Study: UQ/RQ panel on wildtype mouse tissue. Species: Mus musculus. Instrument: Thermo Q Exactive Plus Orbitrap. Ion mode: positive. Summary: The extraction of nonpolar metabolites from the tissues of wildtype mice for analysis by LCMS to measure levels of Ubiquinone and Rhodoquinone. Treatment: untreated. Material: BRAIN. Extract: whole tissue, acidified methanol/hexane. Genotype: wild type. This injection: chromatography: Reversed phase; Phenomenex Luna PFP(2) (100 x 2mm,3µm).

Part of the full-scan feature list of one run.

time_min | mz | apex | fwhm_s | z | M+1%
5.24 | 949.699 | 1.8e4 | 12 | - | -
5.24 | 964.820 | 1.7e4 | 5 | - | -
5.24 | 856.750 | 1.7e4 | 4 | - | -
5.25 | 768.678 | 4.9e4 | 7 | 1 | 78
5.25 | 644.619 | 3.6e4 | 7 | 1 | 47
5.25 | 624.631 | 2.2e4 | 18 | - | -
5.25 | 838.544 | 1.6e4 | 42 | - | -
5.25 | 617.482 | 1.5e4 | 4 | - | -
5.26 | 942.756 | 2.9e4 | 6 | - | -
5.26 | 854.723 | 1.7e4 | 16 | - | -
5.27 | 636.634 | 5.6e4 | 7 | 1 | 60
5.27 | 620.635 | 3.0e4 | 5 | 1 | 51
5.27 | 655.607 | 2.1e4 | 4 | - | -
5.28 | 618.619 | 3.8e4 | 8 | 1 | 56
5.29 | 907.653 | 3.3e4 | 5 | - | -
5.29 | 945.739 | 2.8e4 | 17 | - | -
5.29 | 655.601 | 2.4e4 | 9 | - | -
5.29 | 929.758 | 1.9e4 | 6 | - | -
5.29 | 960.833 | 1.9e4 | 5 | - | -
5.29 | 604.608 | 1.8e4 | 7 | - | -
5.29 | 900.779 | 1.7e4 | 5 | - | -
5.29 | 796.541 | 1.4e4 | 12 | - | -
5.30 | 696.650 | 1.8e4 | 8 | - | -
5.30 | 873.773 | 1.6e4 | 10 | - | -
5.31 | 864.784 | 3.4e4 | 4 | - | -
5.31 | 887.747 | 3.4e4 | 6 | - | -
5.31 | 815.709 | 2.7e4 | 4 | - | -
5.31 | 667.701 | 2.4e4 | 10 | - | -
5.31 | 874.789 | 2.1e4 | 5 | - | -
5.31 | 681.665 | 2.0e4 | 5 | 1 | 51
5.31 | 816.696 | 1.8e4 | 4 | - | -
5.31 | 692.709 | 1.7e4 | 6 | - | -
5.31 | 812.524 | 1.5e4 | 25 | - | -
5.31 | 762.555 | 1.5e4 | 7 | - | -
5.32 | 885.702 | 5.2e4 | 12 | - | -
5.32 | 939.750 | 3.7e4 | 28 | - | -
5.32 | 824.685 | 2.3e4 | 6 | - | -
5.32 | 732.553 | 2.2e4 | 34 | 1 | 64
5.32 | 864.618 | 2.0e4 | 9 | - | -
5.32 | 648.472 | 1.6e4 | 49 | - | -
